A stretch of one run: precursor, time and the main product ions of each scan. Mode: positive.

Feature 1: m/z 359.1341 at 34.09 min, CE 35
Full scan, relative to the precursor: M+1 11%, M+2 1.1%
105.8772 , 5
138.0439 , 4
149.1490 , 3
153.1299 , 9
161.1341 , 3
165.0238 , 10
175.1596 , 5
181.1964 , 20
192.9757 , 6
216.2093 , 3
225.0638 , 3
273.0296 , 3
291.0152 , 6
295.2162 , 10
297.0616 , 3
299.0037 , 12
311.1443 , 3
312.9699 , 71
314.0654 , 2
317.1959 , 3
329.2169 , 9
341.1824 , 100

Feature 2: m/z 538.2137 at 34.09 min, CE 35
165.1400 , 22
207.0182 , 52
237.1177 , 48
243.1075 , 30
249.0794 , 51
261.2018 , 49
284.9442 , 66
302.8906 , 47
327.1324 , 30
335.1302 , 41
345.2135 , 100
353.0200 , 80
358.3673 , 34
358.9841 , 88
363.0776 , 41
381.0966 , 24
388.9606 , 29
406.1746 , 16
448.9097 , 16
466.9294 , 23
484.9853 , 40
520.2704 , 32

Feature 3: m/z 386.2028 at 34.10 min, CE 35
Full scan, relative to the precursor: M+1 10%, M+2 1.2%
171.1889 , 7
211.8612 , 5
223.2233 , 8
227.1547 , 4
228.0303 , 4
229.8738 , 4
237.1157 , 3
253.1752 , 4
256.0296 , 5
259.2423 , 4
295.1659 , 54
340.0599 , 4
341.2309 , 4
342.1385 , 8
348.4254 , 4
356.0459 , 20
363.7541 , 7
365.9344 , 15
368.4463 , 100
372.3023 , 8
373.6645 , 8
376.9893 , 24

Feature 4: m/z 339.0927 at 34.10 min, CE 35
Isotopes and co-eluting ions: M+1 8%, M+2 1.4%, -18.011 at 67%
127.0430 , 2
144.8602 , 4
158.8979 , 3
163.0247 , 13
214.1196 , 14
215.1307 , 3
226.2015 , 3
234.1152 , 8
250.2668 , 3
251.2024 , 7
253.1935 , 2
281.3225 , 5
285.2569 , 3
293.2216 , 5
295.1749 , 3
303.0090 , 7
321.2136 , 100
322.3173 , 3
330.2505 , 4

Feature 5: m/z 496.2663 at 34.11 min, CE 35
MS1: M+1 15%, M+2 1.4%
145.0631 , 5
172.1962 , 2
177.0129 , 60
206.1505 , 3
215.0517 , 4
233.2159 , 10
245.9034 , 24
248.2244 , 2
251.2395 , 33
291.2117 , 9
305.2611 , 25
336.3782 , 5
364.2357 , 3
376.3295 , 2
408.6577 , 3
409.3433 , 6
427.1021 , 3
430.3528 , 5
460.3691 , 11
478.3792 , 100

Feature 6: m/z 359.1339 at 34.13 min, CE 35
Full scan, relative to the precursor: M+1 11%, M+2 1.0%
151.0613 , 3
153.0338 , 31
160.9710 , 5
165.0451 , 4
175.1432 , 3
181.0588 , 38
217.1531 , 6
246.9684 , 4
268.6991 , 3
297.1773 , 8
313.0864 , 58
315.7732 , 3
321.2227 , 3
323.1849 , 12
324.2035 , 3
329.1992 , 4
332.1873 , 3
340.4133 , 28
341.2733 , 100
345.8511 , 4
349.6906 , 15
350.3586 , 3

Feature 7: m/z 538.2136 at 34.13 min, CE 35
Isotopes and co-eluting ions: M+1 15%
207.0857 , 43
231.1571 , 20
237.2421 , 28
248.9818 , 39
261.1321 , 31
285.0782 , 49
301.0580 , 20
303.0222 , 34
327.1552 , 35
334.9746 , 16
345.0759 , 100
353.0369 , 57
358.7563 , 70
380.9588 , 22
388.9337 , 32
405.9470 , 29
409.2238 , 19
437.0608 , 26
467.0869 , 17
484.9957 , 42
502.3211 , 17
520.4025 , 36

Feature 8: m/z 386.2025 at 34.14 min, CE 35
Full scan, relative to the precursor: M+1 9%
230.9946 , 7
236.9937 , 11
241.0521 , 7
254.0464 , 7
262.1203 , 8
295.0417 , 97
298.2696 , 8
299.2039 , 4
312.3060 , 7
315.3132 , 17
327.2026 , 10
331.7349 , 6
340.6534 , 13
342.1803 , 76
343.1604 , 8
344.0237 , 6
354.9875 , 7
368.3388 , 100
369.0993 , 3
376.9543 , 50
377.8279 , 10

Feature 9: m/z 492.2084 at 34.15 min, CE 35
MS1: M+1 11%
206.2640 , 18
308.2378 , 19
312.3091 , 14
315.9471 , 93
320.8674 , 21
330.2672 , 50
339.1276 , 22
345.2973 , 32
359.6687 , 18
363.1625 , 30
374.2786 , 24
384.3937 , 28
388.1709 , 19
389.1202 , 26
402.4397 , 31
406.3311 , 47
417.1106 , 23
430.4212 , 21
448.1549 , 16
470.3419 , 30
472.2290 , 19
474.3675 , 100

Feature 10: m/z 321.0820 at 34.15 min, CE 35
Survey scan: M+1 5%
126.9833 , 9
144.9779 , 54
147.0316 , 4
149.1007 , 5
158.0210 , 4
162.8654 , 100
189.0423 , 3
217.9442 , 4
243.0095 , 5
244.2912 , 4
257.3009 , 4
261.2362 , 6
275.1841 , 12
277.1061 , 40
279.8642 , 6
284.1372 , 5
285.0858 , 42
293.0815 , 9
303.1670 , 51
304.0884 , 9
305.9036 , 7
314.7797 , 3

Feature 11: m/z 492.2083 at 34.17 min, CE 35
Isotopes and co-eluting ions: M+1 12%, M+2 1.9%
320.1296 , 17
321.1663 , 14
330.3298 , 28
345.2833 , 28
363.1865 , 100
380.1180 , 21
399.3832 , 43
412.9877 , 14
417.4289 , 27
420.5074 , 21
445.9354 , 21
447.4528 , 45
448.2850 , 51
456.0265 , 21
474.0255 , 28
483.3913 , 25

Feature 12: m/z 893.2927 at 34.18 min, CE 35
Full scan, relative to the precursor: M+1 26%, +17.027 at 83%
576.3503 , 100
633.2864 , 100
752.8301 , 100
771.8600 , 76
849.8843 , 84

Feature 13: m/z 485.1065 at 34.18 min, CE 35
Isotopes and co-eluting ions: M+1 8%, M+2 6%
306.9205 , 2
309.1147 , 100
323.2560 , 3
466.4709 , 5
467.3045 , 4

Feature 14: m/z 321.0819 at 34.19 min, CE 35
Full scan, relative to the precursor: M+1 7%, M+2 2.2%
126.9963 , 27
144.9604 , 52
146.9093 , 5
156.0367 , 3
158.9580 , 12
162.9068 , 100
176.9774 , 5
186.8100 , 4
199.0966 , 7
201.0550 , 3
219.1130 , 5
249.1029 , 3
275.1425 , 14
277.2045 , 77
284.8915 , 12
291.1030 , 5
293.2164 , 3
299.7353 , 5
302.0779 , 16
303.1418 , 94
311.7151 , 10
314.8470 , 9

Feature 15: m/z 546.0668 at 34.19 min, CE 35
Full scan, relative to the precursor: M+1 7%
221.0084 , 3
310.1167 , 3
329.9589 , 4
380.3513 , 3
397.2333 , 5
413.3723 , 5
426.1044 , 3
431.3736 , 3
436.9721 , 3
457.2341 , 2
464.4560 , 5
481.8726 , 3
488.3665 , 3
499.2662 , 46
500.0957 , 100
509.1058 , 6
514.2549 , 6
522.9571 , 3
527.3257 , 8
528.2358 , 12
529.6608 , 7
536.5226 , 4

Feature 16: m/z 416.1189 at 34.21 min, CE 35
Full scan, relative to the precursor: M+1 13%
150.0821 , 8
217.0956 , 12
219.7489 , 7
249.2744 , 14
250.1994 , 25
284.0654 , 17
313.3196 , 12
314.0020 , 8
331.0711 , 7
339.8218 , 10
344.8461 , 29
354.3554 , 13
358.9851 , 12
370.3279 , 18
371.1490 , 9
379.2098 , 25
380.4569 , 25
385.1981 , 14
397.3038 , 84
398.4096 , 100
403.3752 , 14
406.9428 , 19

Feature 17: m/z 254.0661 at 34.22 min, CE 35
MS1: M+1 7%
120.9700 , 27
133.9643 , 3
138.9776 , 7
207.9833 , 4
236.0963 , 100

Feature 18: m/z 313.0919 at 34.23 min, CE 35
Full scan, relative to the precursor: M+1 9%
150.9422 , 100
169.0182 , 9
184.1118 , 3
295.1509 , 54

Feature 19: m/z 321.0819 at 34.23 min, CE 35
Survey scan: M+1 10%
126.9497 , 7
145.0049 , 12
151.0112 , 2
162.8611 , 30
165.0809 , 2
265.0638 , 3
275.1851 , 7
277.1495 , 100
285.0260 , 3
303.2452 , 27
311.6749 , 2

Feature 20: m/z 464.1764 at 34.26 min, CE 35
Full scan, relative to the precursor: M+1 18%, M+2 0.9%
145.0421 , 5
162.8379 , 16
252.7222 , 3
266.9224 , 3
270.8693 , 3
302.9086 , 8
320.8102 , 100
338.2961 , 10
338.9049 , 73
356.2306 , 4
383.2092 , 7
428.3582 , 4
446.2931 , 5
446.9348 , 2

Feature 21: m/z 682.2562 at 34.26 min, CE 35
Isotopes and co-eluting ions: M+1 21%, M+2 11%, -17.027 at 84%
288.0711 , 7
310.7373 , 9
399.9089 , 13
484.7948 , 7
486.9312 , 15
506.2827 , 9
519.2628 , 22
520.3072 , 11
549.2779 , 15
566.2039 , 11
570.1539 , 31
573.0198 , 18
573.8026 , 7
577.0731 , 8
635.7837 , 17
637.8470 , 9
645.4534 , 12
646.6529 , 27
655.2155 , 15
660.9390 , 12
664.4713 , 100
665.3572 , 19

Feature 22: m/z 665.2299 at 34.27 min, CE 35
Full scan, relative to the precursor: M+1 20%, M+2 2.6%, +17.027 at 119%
291.2877 , 13
363.4409 , 11
423.1862 , 18
445.1067 , 12
449.3150 , 12
471.9406 , 13
488.4253 , 10
489.1950 , 12
496.4268 , 34
497.0797 , 38
500.1180 , 13
517.9450 , 11
533.5807 , 12
541.1882 , 11
605.2169 , 19
647.0267 , 100

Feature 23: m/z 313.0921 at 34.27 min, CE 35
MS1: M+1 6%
150.9443 , 100
169.0302 , 10
184.1953 , 3
295.0575 , 50

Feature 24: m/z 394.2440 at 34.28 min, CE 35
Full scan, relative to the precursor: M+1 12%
123.0464 , 19
133.0625 , 58
151.0387 , 46
167.8582 , 4
169.0457 , 21
207.9529 , 6
219.2613 , 6
243.2877 , 4
254.2023 , 4
254.8289 , 5
259.9066 , 4
307.1388 , 7
313.2462 , 63
328.2449 , 5
331.1305 , 13
350.2293 , 8
352.9926 , 10
358.2875 , 19
376.1987 , 100
377.2885 , 13
381.9672 , 7
384.7148 , 6

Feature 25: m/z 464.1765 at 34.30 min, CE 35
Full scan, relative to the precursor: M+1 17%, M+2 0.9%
144.9814 , 7
158.9688 , 2
162.9155 , 19
169.1208 , 2
267.0791 , 3
270.8600 , 4
284.2398 , 2
302.3608 , 6
303.0504 , 3
320.3001 , 19
320.9961 , 100
338.8719 , 97
356.1007 , 4
383.2407 , 9
446.3279 , 12

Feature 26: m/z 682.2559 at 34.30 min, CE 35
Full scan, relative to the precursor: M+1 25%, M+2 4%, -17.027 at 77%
304.8696 , 7
322.8981 , 7
324.8971 , 22
332.1978 , 11
449.2213 , 7
480.3120 , 6
485.2681 , 21
486.5756 , 45
497.8831 , 10
501.8393 , 6
504.7217 , 19
512.3630 , 8
518.2349 , 6
519.4166 , 20
521.5416 , 10
534.6812 , 13
549.9539 , 7
553.4293 , 13
621.1279 , 8
647.0612 , 11
663.3372 , 34
664.4667 , 100

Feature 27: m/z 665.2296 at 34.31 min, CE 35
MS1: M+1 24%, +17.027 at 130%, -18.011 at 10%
350.9759 , 19
363.1590 , 14
403.2839 , 20
423.4614 , 15
438.9195 , 12
441.4904 , 35
485.5013 , 18
489.2163 , 18
501.2109 , 21
515.4063 , 15
516.8057 , 15
527.5538 , 20
529.4151 , 20
535.1901 , 24
592.7918 , 16
596.8845 , 12
619.2830 , 17
621.0704 , 13
625.9424 , 14
637.1900 , 13
643.7827 , 36
647.1374 , 100

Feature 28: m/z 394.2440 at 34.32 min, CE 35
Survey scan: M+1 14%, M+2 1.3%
123.1210 , 27
126.9166 , 3
132.9818 , 51
150.9780 , 68
168.9935 , 21
177.1414 , 3
217.1313 , 2
255.0459 , 3
262.7107 , 4
277.7900 , 3
281.3163 , 4
292.2943 , 5
295.1577 , 8
301.0568 , 4
313.2330 , 51
331.2104 , 8
336.1738 , 3
347.2245 , 3
353.1954 , 4
358.3828 , 11
376.1819 , 100
385.3674 , 4

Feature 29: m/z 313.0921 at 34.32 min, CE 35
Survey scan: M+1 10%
150.9369 , 100
169.0457 , 8
184.1449 , 3
295.0551 , 48

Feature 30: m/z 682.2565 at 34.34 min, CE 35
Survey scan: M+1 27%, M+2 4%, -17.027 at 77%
294.1561 , 11
322.8231 , 12
324.8627 , 7
361.2720 , 6
367.1732 , 6
438.0014 , 9
484.7219 , 47
486.8037 , 11
498.0425 , 6
501.2495 , 6
519.1707 , 8
549.2613 , 6
553.2275 , 8
593.3793 , 6
599.7809 , 7
601.3437 , 7
628.0566 , 8
642.1772 , 6
646.1006 , 18
646.9599 , 19
664.5145 , 100
670.3484 , 33

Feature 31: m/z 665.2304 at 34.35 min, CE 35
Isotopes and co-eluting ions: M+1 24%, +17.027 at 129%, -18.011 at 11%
297.3234 , 49
311.0858 , 48
404.6660 , 26
442.9565 , 23
469.0851 , 15
485.2939 , 22
498.1834 , 16
501.7260 , 26
503.1890 , 26
513.2635 , 16
522.3237 , 16
532.3779 , 22
551.1309 , 11
575.3195 , 21
620.3573 , 55
621.4875 , 19
637.7247 , 12
645.3703 , 19
646.3347 , 18
647.2104 , 100

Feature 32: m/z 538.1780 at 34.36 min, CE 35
207.0980 , 43
231.0432 , 16
237.0733 , 38
249.0427 , 53
261.1588 , 29
272.2326 , 26
285.0544 , 47
302.9453 , 35
313.1551 , 25
327.1490 , 17
345.1469 , 100
353.0203 , 69
358.8542 , 42
363.1327 , 23
381.0380 , 16
389.0649 , 17
406.2048 , 16
449.0433 , 25
467.3054 , 21
484.9489 , 24
519.3826 , 19
520.2056 , 33

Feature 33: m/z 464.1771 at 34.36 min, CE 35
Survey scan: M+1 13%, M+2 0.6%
140.9470 , 3
144.9453 , 9
162.8685 , 12
284.1781 , 3
287.8295 , 3
320.8447 , 100
332.1931 , 2
338.9537 , 87
383.2665 , 3
428.4701 , 3
429.1422 , 3
446.1073 , 9
454.7062 , 2

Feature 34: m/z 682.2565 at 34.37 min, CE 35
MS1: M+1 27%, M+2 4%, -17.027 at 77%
296.6826 , 18
316.1590 , 18
457.3001 , 21
484.3988 , 18
501.1263 , 19
550.5945 , 22
554.1088 , 25
563.6487 , 14
564.7783 , 12
594.6968 , 22
599.3270 , 13
602.6943 , 16
613.0353 , 16
618.5027 , 17
624.5030 , 100
643.6867 , 20
646.7396 , 12
647.3409 , 17
651.4658 , 20
664.4764 , 23
665.4933 , 46
671.6343 , 14

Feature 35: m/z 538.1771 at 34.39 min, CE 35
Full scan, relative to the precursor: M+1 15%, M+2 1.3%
207.1402 , 25
230.9995 , 27
237.1812 , 15
243.0798 , 14
249.1566 , 32
261.0905 , 31
272.2031 , 24
279.1132 , 14
284.8989 , 26
303.0034 , 16
327.1187 , 15
345.1040 , 100
353.0284 , 63
359.0311 , 50
362.3943 , 14
380.7275 , 25
388.9881 , 17
406.1349 , 14
449.0967 , 27
466.9695 , 17
485.0922 , 42
520.2631 , 45

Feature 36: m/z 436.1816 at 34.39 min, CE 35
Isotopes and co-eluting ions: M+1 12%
148.9591 , 7
190.9655 , 20
220.8879 , 6
238.2228 , 5
238.9454 , 100
261.3159 , 5
268.9989 , 4
284.1160 , 3
306.2582 , 4
347.7747 , 4
369.2115 , 8
371.7559 , 8
381.2948 , 5
390.4644 , 16
391.2433 , 76
400.2448 , 35
400.9318 , 71
417.3991 , 20
418.3070 , 38
418.9979 , 26
422.2814 , 4
427.3136 , 5

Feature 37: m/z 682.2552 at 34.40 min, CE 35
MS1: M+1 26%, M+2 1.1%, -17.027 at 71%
250.1419 , 17
269.0730 , 10
393.4202 , 13
473.3217 , 19
488.1940 , 16
498.4745 , 11
513.1009 , 13
551.5023 , 19
595.7109 , 17
624.6849 , 100
638.6069 , 27
639.5567 , 9
647.0817 , 26
651.8158 , 20
664.5036 , 28
665.3021 , 55
670.8631 , 63

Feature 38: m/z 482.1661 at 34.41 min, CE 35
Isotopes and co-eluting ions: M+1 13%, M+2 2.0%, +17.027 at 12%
151.0051 , 7
151.9810 , 10
170.0341 , 19
258.1368 , 3
295.1515 , 4
313.1592 , 2
314.2260 , 3
332.2618 , 3
446.3058 , 6
464.2366 , 100

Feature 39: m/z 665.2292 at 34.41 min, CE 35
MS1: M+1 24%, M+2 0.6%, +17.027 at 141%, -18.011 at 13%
271.1779 , 37
308.0924 , 33
372.8845 , 33
471.4291 , 44
504.4349 , 77
535.1580 , 37
537.3513 , 30
544.9699 , 34
546.5605 , 34
576.2299 , 33
579.5518 , 33
621.4510 , 33
632.7975 , 37
634.8618 , 47
648.0208 , 100
649.7305 , 40

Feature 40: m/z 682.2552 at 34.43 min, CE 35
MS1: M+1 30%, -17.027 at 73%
292.3374 , 13
298.1321 , 12
325.7814 , 53
381.3028 , 16
457.2122 , 17
496.8905 , 15
502.1949 , 15
503.0558 , 17
525.3219 , 16
618.8058 , 20
624.4363 , 43
626.4273 , 13
633.3904 , 12
647.9177 , 14
662.8776 , 29
664.4793 , 33
665.6099 , 100
666.4382 , 17

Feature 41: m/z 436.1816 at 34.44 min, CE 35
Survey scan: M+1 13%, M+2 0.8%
190.9183 , 17
212.1984 , 8
238.0941 , 5
238.8638 , 53
243.0701 , 5
257.1877 , 5
263.1749 , 6
286.0534 , 4
291.2623 , 4
301.9818 , 6
316.7489 , 3
362.4325 , 4
368.9456 , 5
391.1064 , 100
398.2376 , 5
399.9747 , 18
400.7296 , 72
417.3206 , 19
418.4166 , 41
419.1994 , 11
427.2447 , 3
427.9223 , 4

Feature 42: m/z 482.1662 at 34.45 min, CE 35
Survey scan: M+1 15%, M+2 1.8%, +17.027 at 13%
151.0210 , 7
151.9893 , 9
168.9928 , 3
170.0967 , 24
258.2578 , 2
295.1132 , 3
296.1851 , 2
313.1467 , 3
314.2245 , 3
320.2800 , 2
332.2541 , 3
334.3261 , 2
446.2356 , 9
464.1923 , 100

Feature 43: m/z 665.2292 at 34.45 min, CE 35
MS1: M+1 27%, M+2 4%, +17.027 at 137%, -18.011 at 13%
337.1160 , 9
423.4571 , 8
445.2993 , 11
485.4764 , 13
486.1956 , 23
503.5076 , 13
504.4500 , 21
550.5164 , 12
558.2830 , 17
578.4266 , 16
581.2065 , 21
590.9432 , 12
602.0390 , 16
606.7110 , 28
619.8986 , 32
622.5977 , 18
630.3751 , 20
636.1243 , 11
646.1874 , 35
648.1677 , 100

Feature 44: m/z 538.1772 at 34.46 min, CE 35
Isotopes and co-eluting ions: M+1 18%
164.8913 , 10
207.0354 , 43
237.0736 , 20
261.0731 , 28
272.1959 , 92
284.7360 , 13
289.8664 , 17
310.3176 , 41
321.1412 , 12
327.2584 , 45
334.0850 , 17
344.9703 , 42
353.0544 , 100
358.8962 , 12
363.0865 , 18
380.9548 , 40
388.7530 , 64
450.3395 , 25
485.1715 , 17
494.2062 , 21
506.2491 , 16
520.2975 , 97

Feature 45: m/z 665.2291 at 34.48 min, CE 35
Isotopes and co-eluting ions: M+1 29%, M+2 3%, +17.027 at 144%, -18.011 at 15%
271.9399 , 34
395.1285 , 52
441.3971 , 27
450.4557 , 29
486.5130 , 27
503.2970 , 25
537.2721 , 45
598.8268 , 73
605.1714 , 27
625.6467 , 36
638.2966 , 27
644.2916 , 43
647.0491 , 27
648.3570 , 100

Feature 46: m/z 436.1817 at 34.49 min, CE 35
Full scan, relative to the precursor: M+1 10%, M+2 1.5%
130.9754 , 5
190.9157 , 19
238.8246 , 76
279.1769 , 5
285.9669 , 5
312.0982 , 4
316.2236 , 5
340.0862 , 6
362.0577 , 4
378.0309 , 7
391.1740 , 94
398.3026 , 4
399.4452 , 14
400.1730 , 31
400.8167 , 100
417.3194 , 29
418.2276 , 48
418.9217 , 19
426.4664 , 19
427.2959 , 5
428.0523 , 4
430.8027 , 8

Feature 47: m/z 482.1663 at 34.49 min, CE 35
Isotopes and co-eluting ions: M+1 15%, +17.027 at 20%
151.0479 , 7
151.9396 , 10
170.0580 , 26
295.2535 , 3
314.2239 , 3
320.2931 , 3
332.2695 , 3
333.1509 , 5
446.2332 , 8
463.2443 , 8
464.2402 , 100

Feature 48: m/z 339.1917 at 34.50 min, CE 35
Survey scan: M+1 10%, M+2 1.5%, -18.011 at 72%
214.0746 , 6
215.1265 , 5
321.1693 , 100

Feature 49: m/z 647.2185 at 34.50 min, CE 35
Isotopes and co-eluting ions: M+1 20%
307.3319 , 5
346.2640 , 8
383.1099 , 7
437.3405 , 8
460.3715 , 9
467.0887 , 10
485.2374 , 69
509.3242 , 6
514.9852 , 4
536.9294 , 9
539.1105 , 7
542.2369 , 12
549.2388 , 7
558.6702 , 8
566.9972 , 4
576.2693 , 100
601.1154 , 7
602.8752 , 8
611.5059 , 6
627.1308 , 10
629.2231 , 12
639.5175 , 5

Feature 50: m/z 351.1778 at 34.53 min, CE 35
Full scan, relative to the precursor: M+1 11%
214.1485 , 3
248.1693 , 22
266.1106 , 100
333.2393 , 7

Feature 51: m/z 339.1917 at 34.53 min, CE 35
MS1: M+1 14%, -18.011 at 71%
214.0499 , 6
215.1125 , 4
321.1983 , 100

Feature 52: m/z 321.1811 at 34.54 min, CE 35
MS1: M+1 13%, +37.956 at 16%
265.2050 , 3
277.1806 , 100
303.2015 , 9

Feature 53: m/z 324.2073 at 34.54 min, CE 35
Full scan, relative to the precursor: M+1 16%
212.1242 , 4
268.1526 , 100

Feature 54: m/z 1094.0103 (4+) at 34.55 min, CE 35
739.0555 , 8
831.6078 , 13
873.9146 , 15
882.6641 , 19
888.4524 , 23
934.3823 , 9
959.6206 , 16
1003.4663 , 16
1016.1172 , 16
1022.5684 , 9
1065.0405 , 13
1114.6471 , 24
1123.9512 , 32
1125.8126 , 9
1126.6409 , 11
1138.4722 , 12
1162.1929 , 48
1200.4753 , 12
1304.9191 , 100
1523.4220 , 35
1524.2440 , 10
1722.2181 , 13

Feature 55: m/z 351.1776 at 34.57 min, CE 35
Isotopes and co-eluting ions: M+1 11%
214.1883 , 2
248.2099 , 25
266.1020 , 100
333.3032 , 6

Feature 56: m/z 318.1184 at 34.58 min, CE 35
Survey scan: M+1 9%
138.9864 , 100
156.0916 , 9
180.0070 , 9
288.1965 , 2
290.2462 , 2
295.3222 , 3
300.1391 , 22
300.8083 , 80
309.2717 , 8

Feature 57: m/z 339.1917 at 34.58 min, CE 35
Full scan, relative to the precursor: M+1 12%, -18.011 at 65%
214.0311 , 2
321.1511 , 100

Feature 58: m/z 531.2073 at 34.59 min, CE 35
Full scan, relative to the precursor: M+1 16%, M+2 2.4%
163.0332 , 32
176.8766 , 17
182.9175 , 12
237.0745 , 46
305.0471 , 11
351.4363 , 17
352.3199 , 12
401.2508 , 55
402.1794 , 44
432.2227 , 11
438.3239 , 11
450.4511 , 25
456.2059 , 26
457.4753 , 14
468.2858 , 88
469.3987 , 61
490.5526 , 10
493.2727 , 14
495.3921 , 13
512.3693 , 14
513.3251 , 100
522.4985 , 40

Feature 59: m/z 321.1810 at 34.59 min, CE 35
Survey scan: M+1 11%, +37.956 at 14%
265.1173 , 3
277.1143 , 100
303.1774 , 8

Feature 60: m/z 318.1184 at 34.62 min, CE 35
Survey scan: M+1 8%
138.9946 , 100
156.0776 , 8
179.9464 , 6
229.1029 , 2
271.1794 , 2
275.1679 , 3
299.2687 , 10
300.7014 , 91
308.7015 , 10

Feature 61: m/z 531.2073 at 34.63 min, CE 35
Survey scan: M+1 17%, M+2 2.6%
163.1165 , 8
237.1072 , 71
317.1896 , 8
318.9917 , 9
350.3926 , 12
357.2479 , 8
369.2679 , 10
374.2761 , 7
383.0001 , 12
399.2621 , 71
401.1682 , 38
402.1960 , 90
441.3054 , 8
456.1650 , 18
458.1784 , 9
468.3851 , 25
469.4526 , 63
483.5316 , 14
512.3991 , 20
513.4716 , 100
518.2195 , 30
521.6610 , 12

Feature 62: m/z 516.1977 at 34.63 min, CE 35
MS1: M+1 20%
248.9931 , 3
275.2037 , 6
292.1906 , 13
310.2383 , 21
329.1968 , 3
354.1519 , 7
387.2332 , 8
429.3539 , 2
443.2516 , 48
455.3932 , 11
472.2803 , 100

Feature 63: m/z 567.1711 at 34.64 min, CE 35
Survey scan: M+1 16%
221.0197 , 13
273.2179 , 31
283.0737 , 13
313.3306 , 23
315.2971 , 26
325.3657 , 13
369.1872 , 27
387.8220 , 12
398.9648 , 19
404.2609 , 22
405.1375 , 93
417.2469 , 12
433.7599 , 39
435.0224 , 34
459.2495 , 59
512.9547 , 17
530.5388 , 100
531.3117 , 63
532.2454 , 19
541.9010 , 20
548.3271 , 90
549.1727 , 79

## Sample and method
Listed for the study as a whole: Petroselinum crispum, blank sample
Instrument: LTQ-FT (Thermo Fisher Scientific)
Sample: tissue: root; cultivar: Paramount; treatment: cultivation shelf grown; organism: Petroselinum crispum
Title: LC-MS analysis of parsley
